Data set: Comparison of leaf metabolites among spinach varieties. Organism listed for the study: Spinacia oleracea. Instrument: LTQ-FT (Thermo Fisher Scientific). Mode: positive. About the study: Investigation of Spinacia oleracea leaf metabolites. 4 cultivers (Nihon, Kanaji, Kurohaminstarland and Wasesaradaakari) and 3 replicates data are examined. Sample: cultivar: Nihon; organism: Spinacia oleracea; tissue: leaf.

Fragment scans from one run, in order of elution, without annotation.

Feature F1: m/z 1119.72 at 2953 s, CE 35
491.18, 31.08 | 544.04, 29.08 | 632.67, 42.55 | 729.78, 60.79 |
746.20, 25.98 | 753.46, 26.15 | 755.93, 42.43 | 781.48, 26.07 |
796.71, 27.86 | 830.46, 28.12 | 890.77, 33.13 | 948.52, 48.61 |
949.62, 43.38 | 962.95, 34.03 | 980.66, 34.33 | 1008.69, 68.60 |
1009.67, 55.18 | 1075.34, 55.22 | 1076.76, 35.91 | 1091.63, 85.35 |
1092.51, 100.00 | 1102.21, 57.67

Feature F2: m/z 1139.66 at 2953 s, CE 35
914.44, 1.61 | 1010.50, 4.15 | 1053.62, 2.57 | 1077.65, 1.01 |
1081.54, 100.00 | 1082.53, 1.73 | 1111.57, 3.17 | 1121.57, 39.94 |
1122.51, 1.25

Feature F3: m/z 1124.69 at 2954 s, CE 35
864.55, 2.14 | 882.50, 1.04 | 899.57, 1.36 | 949.56, 1.26 |
994.61, 1.62 | 995.56, 7.34 | 1038.69, 4.47 | 1062.52, 1.93 |
1065.83, 11.50 | 1066.60, 100.00 | 1067.43, 2.23 | 1096.68, 2.75 |
1106.58, 28.32

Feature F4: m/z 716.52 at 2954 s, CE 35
575.37, 100.00

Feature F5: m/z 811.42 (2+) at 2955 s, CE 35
666.21, 18.86 | 666.94, 4.03 | 680.20, 49.80 | 680.88, 21.67 |
722.25, 3.50 | 723.02, 20.91 | 727.68, 3.26 | 728.38, 3.80 |
736.74, 100.00 | 737.46, 34.50 | 788.50, 24.32 | 793.31, 6.24 |
794.00, 9.48 | 994.37, 3.47 | 995.45, 4.64 | 1065.52, 4.94 |
1066.47, 8.93 | 1164.57, 8.89 | 1165.55, 19.53 | 1166.60, 6.48 |
1221.48, 3.54 | 1222.51, 6.67

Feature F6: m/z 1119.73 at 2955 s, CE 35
445.41, 15.06 | 498.23, 18.33 | 583.43, 14.14 | 588.44, 16.02 |
603.43, 13.82 | 780.49, 15.89 | 799.85, 15.00 | 829.96, 30.59 |
877.51, 23.51 | 914.87, 34.59 | 927.42, 18.42 | 962.53, 35.50 |
973.39, 19.27 | 1008.63, 19.38 | 1013.04, 15.99 | 1062.76, 15.65 |
1075.54, 58.40 | 1089.68, 16.92 | 1090.32, 50.24 | 1091.61, 100.00 |
1092.59, 29.59 | 1102.56, 18.55

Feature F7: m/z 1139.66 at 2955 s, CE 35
879.49, 1.28 | 914.63, 1.38 | 1010.08, 1.22 | 1010.70, 3.48 |
1053.54, 3.35 | 1081.59, 100.00 | 1082.63, 2.86 | 1111.52, 2.59 |
1121.60, 36.28 | 1122.55, 1.77

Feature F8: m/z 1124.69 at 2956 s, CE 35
899.57, 1.17 | 949.48, 1.15 | 994.59, 1.25 | 995.59, 5.82 |
1038.70, 4.18 | 1062.61, 1.54 | 1066.54, 100.00 | 1067.74, 1.84 |
1096.79, 3.35 | 1106.63, 25.32

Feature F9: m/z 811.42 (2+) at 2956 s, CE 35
456.32, 2.32 | 666.24, 12.66 | 666.90, 3.26 | 671.66, 2.34 |
680.23, 41.63 | 680.98, 10.34 | 722.78, 9.49 | 723.53, 3.33 |
727.96, 8.09 | 736.91, 100.00 | 737.87, 3.54 | 788.46, 21.17 |
793.59, 10.38 | 994.39, 2.29 | 995.42, 3.72 | 1065.45, 3.55 |
1066.49, 5.55 | 1164.49, 8.58 | 1165.50, 15.39 | 1166.51, 6.10 |
1221.56, 3.13 | 1222.63, 7.60

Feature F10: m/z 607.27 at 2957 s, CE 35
227.22, 1.21 | 265.10, 1.19 | 363.15, 8.42 | 395.22, 100.00 |
396.26, 7.31 | 575.32, 2.44 | 591.25, 1.03

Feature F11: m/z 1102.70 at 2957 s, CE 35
339.39, 9.99 | 391.12, 5.06 | 485.15, 16.54 | 486.25, 26.73 |
487.30, 4.65 | 504.35, 6.23 | 505.32, 4.53 | 607.29, 8.75 |
608.30, 13.82 | 647.29, 11.91 | 648.36, 31.03 | 665.22, 65.38 |
666.31, 100.00 | 746.23, 5.44 | 892.13, 18.37 | 893.28, 5.11 |
971.37, 5.06 | 989.44, 5.92 | 1043.67, 9.07 | 1044.49, 21.94 |
1074.54, 4.21 | 1084.44, 48.85

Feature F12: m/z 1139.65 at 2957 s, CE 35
914.47, 1.56 | 1010.62, 4.93 | 1053.64, 3.57 | 1081.58, 100.00 |
1082.50, 1.00 | 1111.67, 2.55 | 1121.61, 38.06

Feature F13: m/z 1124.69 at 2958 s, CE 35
864.54, 1.76 | 899.48, 1.38 | 995.53, 7.07 | 1038.56, 3.56 |
1062.68, 1.09 | 1066.54, 100.00 | 1067.68, 1.38 | 1096.72, 3.86 |
1106.60, 23.74

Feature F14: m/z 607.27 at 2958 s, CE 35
227.25, 1.03 | 265.18, 1.35 | 363.17, 8.57 | 395.19, 100.00 |
396.25, 5.89 | 575.22, 3.12

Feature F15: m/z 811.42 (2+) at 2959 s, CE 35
308.22, 2.62 | 666.32, 20.02 | 680.19, 53.96 | 680.95, 16.43 |
722.75, 17.53 | 723.56, 3.74 | 728.15, 7.17 | 736.72, 100.00 |
737.43, 26.68 | 788.27, 17.92 | 788.98, 8.13 | 793.48, 12.35 |
994.44, 2.67 | 995.46, 4.34 | 1065.51, 6.50 | 1066.42, 8.43 |
1164.47, 11.66 | 1165.56, 16.17 | 1166.63, 6.52 | 1221.65, 6.08 |
1222.53, 8.47 | 1223.57, 2.92

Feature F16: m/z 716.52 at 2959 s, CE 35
575.42, 100.00

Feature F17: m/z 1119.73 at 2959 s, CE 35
588.55, 31.86 | 603.62, 23.24 | 680.38, 19.89 | 734.40, 16.27 |
736.57, 17.80 | 748.44, 18.97 | 753.63, 16.54 | 779.48, 17.81 |
799.63, 39.40 | 810.54, 16.25 | 829.76, 36.45 | 877.64, 35.94 |
910.48, 37.16 | 958.41, 29.27 | 962.57, 35.38 | 963.95, 17.30 |
990.58, 34.62 | 995.65, 23.43 | 1009.80, 21.84 | 1075.95, 45.61 |
1076.57, 22.28 | 1091.53, 100.00

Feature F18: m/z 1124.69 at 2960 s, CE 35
864.51, 1.81 | 899.42, 1.85 | 949.57, 1.48 | 994.56, 1.02 |
995.63, 7.67 | 1038.56, 2.97 | 1062.76, 1.11 | 1066.54, 100.00 |
1067.47, 1.27 | 1096.61, 4.17 | 1106.60, 24.72

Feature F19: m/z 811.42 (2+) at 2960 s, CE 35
666.22, 13.64 | 666.89, 3.43 | 680.24, 41.43 | 680.93, 14.33 |
722.77, 10.70 | 723.55, 5.59 | 728.03, 5.30 | 736.89, 100.00 |
737.93, 2.44 | 788.48, 18.92 | 793.56, 7.63 | 794.48, 2.32 |
994.58, 3.25 | 995.48, 2.98 | 1065.50, 4.06 | 1066.57, 6.15 |
1164.54, 8.33 | 1165.53, 15.55 | 1166.53, 5.44 | 1221.60, 4.50 |
1222.58, 7.77 | 1223.66, 2.28

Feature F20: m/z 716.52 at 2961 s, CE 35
575.45, 100.00

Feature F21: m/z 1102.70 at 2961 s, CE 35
339.47, 6.43 | 357.21, 4.66 | 485.29, 11.53 | 486.31, 21.83 |
487.20, 5.58 | 607.28, 4.52 | 608.40, 5.24 | 633.41, 8.24 |
647.26, 21.09 | 648.35, 29.91 | 665.32, 71.58 | 666.28, 100.00 |
834.34, 4.77 | 892.37, 7.74 | 893.37, 12.62 | 970.98, 7.24 |
971.59, 4.33 | 989.35, 8.89 | 1043.67, 9.50 | 1044.36, 31.25 |
1075.65, 6.84 | 1084.63, 47.07

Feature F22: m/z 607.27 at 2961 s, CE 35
265.12, 1.59 | 363.17, 8.58 | 395.18, 100.00 | 396.18, 5.33 |
575.20, 1.84

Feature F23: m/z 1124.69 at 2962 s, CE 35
864.59, 1.53 | 899.48, 1.36 | 994.78, 1.17 | 995.56, 6.74 |
1038.63, 2.57 | 1062.74, 1.16 | 1066.55, 100.00 | 1067.67, 1.87 |
1096.64, 3.55 | 1106.62, 24.40

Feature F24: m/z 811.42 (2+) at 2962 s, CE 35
666.17, 13.44 | 666.97, 2.60 | 671.53, 3.38 | 680.19, 45.75 |
680.86, 10.61 | 722.78, 12.01 | 723.78, 4.24 | 728.04, 11.10 |
736.95, 100.00 | 737.97, 4.72 | 788.43, 18.18 | 793.25, 5.36 |
794.05, 6.04 | 995.52, 2.99 | 1065.43, 2.67 | 1066.51, 8.18 |
1164.47, 6.00 | 1165.54, 12.43 | 1166.49, 4.86 | 1221.51, 5.14 |
1222.56, 7.37 | 1223.64, 3.02

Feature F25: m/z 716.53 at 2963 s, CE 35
575.38, 100.00

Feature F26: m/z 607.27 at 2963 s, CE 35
227.29, 1.71 | 265.12, 1.03 | 363.14, 7.81 | 393.29, 1.43 |
395.17, 100.00 | 396.23, 6.92 | 575.21, 2.75 | 591.16, 1.26

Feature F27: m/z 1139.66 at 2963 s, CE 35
879.42, 1.50 | 914.45, 1.45 | 1010.45, 3.44 | 1053.67, 2.98 |
1081.52, 100.00 | 1082.51, 1.10 | 1111.54, 2.78 | 1121.57, 38.18

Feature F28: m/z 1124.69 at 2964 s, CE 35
864.60, 2.36 | 899.57, 1.45 | 949.64, 1.17 | 994.82, 1.71 |
995.61, 6.77 | 1038.69, 3.09 | 1062.61, 1.13 | 1066.54, 100.00 |
1067.58, 1.31 | 1096.63, 4.17 | 1106.60, 22.58

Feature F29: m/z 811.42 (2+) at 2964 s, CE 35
456.16, 2.90 | 666.17, 14.75 | 666.84, 4.42 | 680.23, 52.93 |
681.00, 14.73 | 722.90, 17.98 | 728.01, 6.19 | 728.87, 2.62 |
736.52, 34.13 | 737.14, 100.00 | 788.48, 27.61 | 793.77, 10.89 |
794.72, 2.73 | 994.43, 2.65 | 1065.40, 3.15 | 1066.44, 7.22 |
1164.41, 8.04 | 1165.44, 18.21 | 1166.59, 8.07 | 1221.46, 3.94 |
1222.52, 7.57 | 1223.44, 4.47

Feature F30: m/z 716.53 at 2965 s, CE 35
575.43, 100.00

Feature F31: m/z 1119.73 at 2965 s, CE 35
512.34, 20.62 | 609.50, 13.54 | 710.85, 14.17 | 749.69, 9.85 |
831.10, 14.51 | 863.35, 14.61 | 876.98, 14.67 | 910.65, 22.69 |
912.56, 11.31 | 944.44, 10.18 | 950.03, 10.82 | 958.29, 8.29 |
962.59, 23.05 | 980.52, 16.16 | 987.57, 17.72 | 994.82, 9.44 |
1003.52, 8.41 | 1008.69, 28.27 | 1063.33, 8.97 | 1075.47, 100.00 |
1076.48, 8.28 | 1091.57, 45.48

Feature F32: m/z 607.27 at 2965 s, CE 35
227.25, 1.12 | 265.14, 1.53 | 363.20, 7.88 | 393.26, 1.42 |
395.18, 100.00 | 396.16, 6.33 | 575.20, 2.94 | 591.27, 1.36

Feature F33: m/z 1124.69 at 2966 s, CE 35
864.49, 2.75 | 899.45, 1.87 | 949.61, 1.06 | 994.78, 1.55 |
995.65, 7.54 | 1038.67, 4.71 | 1062.77, 2.03 | 1066.00, 21.41 |
1066.61, 100.00 | 1096.71, 3.70 | 1106.59, 26.49

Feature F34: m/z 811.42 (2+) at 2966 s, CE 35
308.28, 2.99 | 666.29, 14.84 | 680.27, 51.32 | 680.91, 13.45 |
682.21, 3.65 | 722.98, 20.57 | 727.72, 2.66 | 728.55, 4.02 |
736.73, 100.00 | 737.44, 23.72 | 788.43, 22.33 | 793.58, 11.29 |
794.26, 3.84 | 801.88, 2.89 | 995.65, 3.18 | 1065.47, 5.38 |
1066.54, 6.96 | 1164.44, 8.43 | 1165.53, 24.87 | 1166.67, 5.45 |
1221.63, 6.44 | 1222.65, 7.82

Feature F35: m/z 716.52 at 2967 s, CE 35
575.42, 100.00

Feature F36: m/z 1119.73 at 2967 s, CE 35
651.85, 33.01 | 687.50, 22.45 | 722.56, 34.96 | 726.19, 35.72 |
750.40, 21.73 | 799.76, 33.50 | 847.50, 40.19 | 948.42, 27.44 |
979.69, 22.77 | 985.72, 24.58 | 1008.46, 27.47 | 1023.48, 29.30 |
1034.78, 26.93 | 1043.57, 32.32 | 1047.72, 22.90 | 1075.51, 82.57 |
1076.52, 34.06 | 1083.72, 23.23 | 1088.90, 21.77 | 1090.48, 37.87 |
1091.84, 100.00 | 1092.58, 71.29

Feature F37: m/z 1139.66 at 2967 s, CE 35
879.36, 1.62 | 914.46, 1.37 | 1010.68, 4.06 | 1053.63, 3.48 |
1081.57, 100.00 | 1111.57, 2.66 | 1121.59, 40.50

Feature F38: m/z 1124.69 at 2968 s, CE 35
864.46, 1.81 | 949.50, 1.31 | 994.77, 1.14 | 995.58, 6.67 |
1038.67, 3.62 | 1062.74, 1.59 | 1066.52, 100.00 | 1067.48, 1.61 |
1096.72, 3.38 | 1106.59, 23.60

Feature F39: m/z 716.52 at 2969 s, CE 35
575.44, 100.00

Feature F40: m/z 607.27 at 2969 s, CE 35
265.34, 1.01 | 363.22, 8.22 | 393.20, 1.14 | 395.15, 100.00 |
396.20, 6.70 | 575.19, 2.81 | 591.32, 1.18

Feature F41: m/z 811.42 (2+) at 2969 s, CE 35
666.23, 11.61 | 667.09, 5.55 | 680.18, 46.26 | 680.91, 17.94 |
722.80, 14.61 | 723.61, 7.60 | 727.72, 5.02 | 736.78, 100.00 |
737.53, 28.98 | 788.31, 16.21 | 789.09, 6.15 | 793.53, 8.38 |
794.26, 3.69 | 994.36, 3.30 | 995.40, 4.86 | 1066.53, 7.02 |
1164.60, 11.08 | 1165.57, 17.64 | 1166.51, 6.15 | 1221.66, 4.11 |
1222.60, 9.69 | 1223.55, 3.95

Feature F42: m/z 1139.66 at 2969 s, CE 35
879.47, 1.36 | 914.47, 1.33 | 1010.56, 4.22 | 1053.56, 3.25 |
1081.52, 100.00 | 1082.59, 1.14 | 1111.61, 3.13 | 1121.54, 37.55

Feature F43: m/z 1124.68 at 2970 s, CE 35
864.52, 2.23 | 899.52, 1.44 | 995.52, 7.56 | 1038.66, 4.51 |
1062.66, 1.76 | 1065.91, 14.93 | 1066.59, 100.00 | 1067.66, 2.43 |
1078.63, 1.05 | 1096.57, 4.96 | 1106.59, 28.30

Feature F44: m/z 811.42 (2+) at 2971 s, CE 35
665.82, 2.10 | 666.45, 14.88 | 679.83, 8.73 | 680.48, 43.33 |
681.40, 3.50 | 722.91, 10.45 | 723.61, 7.55 | 727.54, 2.77 |
728.30, 3.13 | 728.94, 2.20 | 736.91, 100.00 | 737.90, 6.34 |
788.45, 17.54 | 793.59, 5.74 | 802.12, 2.21 | 995.56, 2.53 |
1065.37, 2.23 | 1066.47, 6.84 | 1164.64, 6.20 | 1165.52, 12.72 |
1166.50, 4.80 | 1222.52, 6.74

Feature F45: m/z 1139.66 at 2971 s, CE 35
879.59, 1.29 | 914.45, 1.41 | 1010.68, 3.45 | 1053.47, 3.09 |
1081.55, 100.00 | 1082.58, 1.90 | 1111.63, 2.80 | 1121.58, 34.47

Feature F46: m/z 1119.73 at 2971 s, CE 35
524.33, 27.32 | 635.29, 32.54 | 697.52, 35.40 | 779.20, 23.00 |
830.02, 55.13 | 833.37, 56.01 | 877.06, 63.96 | 889.59, 21.69 |
890.80, 26.25 | 910.41, 24.22 | 921.41, 39.65 | 962.67, 24.07 |
976.92, 26.42 | 1008.61, 100.00 | 1009.56, 85.11 | 1013.83, 34.25 |
1075.37, 71.53 | 1075.99, 22.11 | 1089.74, 73.58 | 1091.11, 64.31 |
1091.71, 40.89 | 1092.77, 55.08

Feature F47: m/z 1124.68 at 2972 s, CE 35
864.44, 1.91 | 899.56, 1.12 | 949.70, 1.42 | 994.67, 1.16 |
995.63, 5.79 | 1038.08, 1.07 | 1038.74, 3.02 | 1062.83, 1.34 |
1066.49, 100.00 | 1067.68, 1.08 | 1096.67, 2.97 | 1105.97, 3.35 |
1106.64, 20.79

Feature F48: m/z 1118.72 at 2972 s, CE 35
602.13, 20.43 | 765.65, 24.82 | 808.84, 17.72 | 814.90, 17.71 |
828.53, 29.49 | 834.68, 38.04 | 875.09, 27.49 | 877.65, 25.68 |
892.15, 15.76 | 910.48, 28.78 | 914.43, 39.38 | 948.82, 48.34 |
962.46, 40.67 | 985.42, 25.56 | 987.72, 17.04 | 1013.34, 55.13 |
1075.73, 50.73 | 1083.69, 37.45 | 1089.46, 14.34 | 1091.61, 100.00 |
1092.57, 31.57 | 1101.44, 69.63

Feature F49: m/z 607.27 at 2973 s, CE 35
227.20, 1.21 | 265.15, 1.05 | 363.27, 8.04 | 395.17, 100.00 |
396.26, 5.92 | 575.20, 2.61 | 591.18, 1.43

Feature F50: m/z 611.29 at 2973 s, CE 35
195.26, 13.76 | 196.16, 10.38 | 236.25, 6.35 | 237.15, 6.48 |
365.23, 6.99 | 366.25, 7.73 | 367.26, 9.58 | 369.16, 7.99 |
370.19, 8.10 | 397.21, 39.21 | 398.23, 78.08 | 399.19, 86.28 |
436.17, 7.60 | 437.16, 11.41 | 438.25, 15.38 | 448.25, 24.19 |
449.28, 87.06 | 450.27, 100.00 | 567.37, 7.50 | 578.74, 17.97 |
579.42, 38.16 | 594.31, 7.30

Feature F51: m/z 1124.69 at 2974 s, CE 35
863.41, 1.67 | 864.51, 2.21 | 899.59, 1.33 | 949.60, 1.48 |
994.55, 2.65 | 995.56, 7.63 | 1037.64, 1.44 | 1038.63, 3.54 |
1062.66, 1.76 | 1065.65, 34.99 | 1066.63, 100.00 | 1067.65, 1.35 |
1096.73, 3.89 | 1105.79, 8.22 | 1106.66, 23.34

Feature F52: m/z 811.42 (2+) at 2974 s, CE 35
666.19, 11.45 | 667.03, 4.47 | 680.23, 52.93 | 680.99, 13.50 |
722.68, 12.46 | 723.40, 5.89 | 727.71, 5.80 | 728.65, 3.59 |
736.45, 28.03 | 737.08, 100.00 | 788.51, 26.42 | 789.55, 3.04 |
793.61, 12.52 | 994.48, 2.96 | 995.56, 2.78 | 1065.50, 4.57 |
1066.52, 5.88 | 1164.52, 8.12 | 1165.60, 16.21 | 1166.60, 5.22 |
1222.37, 7.98 | 1223.48, 3.72

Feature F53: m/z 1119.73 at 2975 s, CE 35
572.45, 33.20 | 588.30, 34.16 | 748.47, 22.95 | 820.81, 18.13 |
833.80, 33.84 | 849.47, 19.31 | 859.42, 19.02 | 876.83, 22.39 |
908.46, 28.88 | 910.58, 30.86 | 915.39, 20.98 | 948.60, 25.34 |
958.54, 28.47 | 962.58, 42.90 | 1007.87, 18.01 | 1008.58, 40.48 |
1058.70, 29.08 | 1061.65, 26.00 | 1075.74, 81.69 | 1076.83, 28.22 |
1091.51, 100.00 | 1092.51, 19.07

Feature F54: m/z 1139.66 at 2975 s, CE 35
914.47, 1.57 | 1010.44, 5.09 | 1053.62, 3.50 | 1081.54, 100.00 |
1111.66, 3.03 | 1121.61, 42.92

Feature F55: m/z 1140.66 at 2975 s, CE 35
880.10, 1.79 | 915.64, 1.39 | 1011.50, 5.83 | 1054.00, 1.45 |
1054.61, 3.85 | 1078.45, 1.09 | 1082.03, 41.41 | 1082.64, 100.00 |
1083.62, 1.17 | 1112.53, 3.98 | 1122.50, 57.03 | 1123.37, 1.40

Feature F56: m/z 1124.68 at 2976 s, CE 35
864.52, 1.92 | 899.59, 1.20 | 994.88, 1.41 | 995.60, 6.70 |
1038.54, 4.80 | 1062.58, 2.39 | 1065.89, 11.82 | 1066.60, 100.00 |
1067.56, 1.24 | 1096.70, 3.79 | 1106.60, 28.47

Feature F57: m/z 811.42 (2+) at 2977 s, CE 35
666.34, 18.95 | 680.20, 54.93 | 680.93, 12.84 | 722.71, 15.50 |
723.54, 5.63 | 727.72, 4.43 | 736.72, 100.00 | 737.44, 22.77 |
788.19, 15.22 | 788.91, 7.15 | 793.56, 9.03 | 794.38, 4.02 |
994.45, 3.79 | 995.48, 4.06 | 1065.47, 5.14 | 1066.44, 7.87 |
1164.57, 12.28 | 1165.53, 18.60 | 1166.54, 6.51 | 1221.63, 6.14 |
1222.53, 6.91 | 1223.64, 3.25

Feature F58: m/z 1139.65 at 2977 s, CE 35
914.55, 1.29 | 1010.52, 4.36 | 1053.72, 3.26 | 1081.56, 100.00 |
1082.52, 2.47 | 1111.56, 2.76 | 1121.58, 36.65

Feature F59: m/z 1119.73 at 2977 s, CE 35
491.30, 12.89 | 618.27, 12.32 | 740.54, 12.41 | 834.80, 18.35 |
891.31, 24.72 | 895.38, 29.22 | 916.62, 18.25 | 948.52, 18.35 |
962.69, 16.48 | 994.64, 11.63 | 995.58, 13.59 | 1005.11, 15.36 |
1008.72, 21.11 | 1009.51, 13.26 | 1019.69, 16.52 | 1058.11, 15.14 |
1061.81, 27.44 | 1072.71, 12.82 | 1075.86, 59.33 | 1089.78, 12.18 |
1091.60, 100.00 | 1092.67, 21.06

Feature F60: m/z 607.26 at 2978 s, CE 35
227.13, 1.32 | 265.10, 1.31 | 363.18, 8.36 | 393.16, 1.50 |
395.16, 100.00 | 396.18, 5.56 | 575.20, 2.11 | 591.20, 1.09
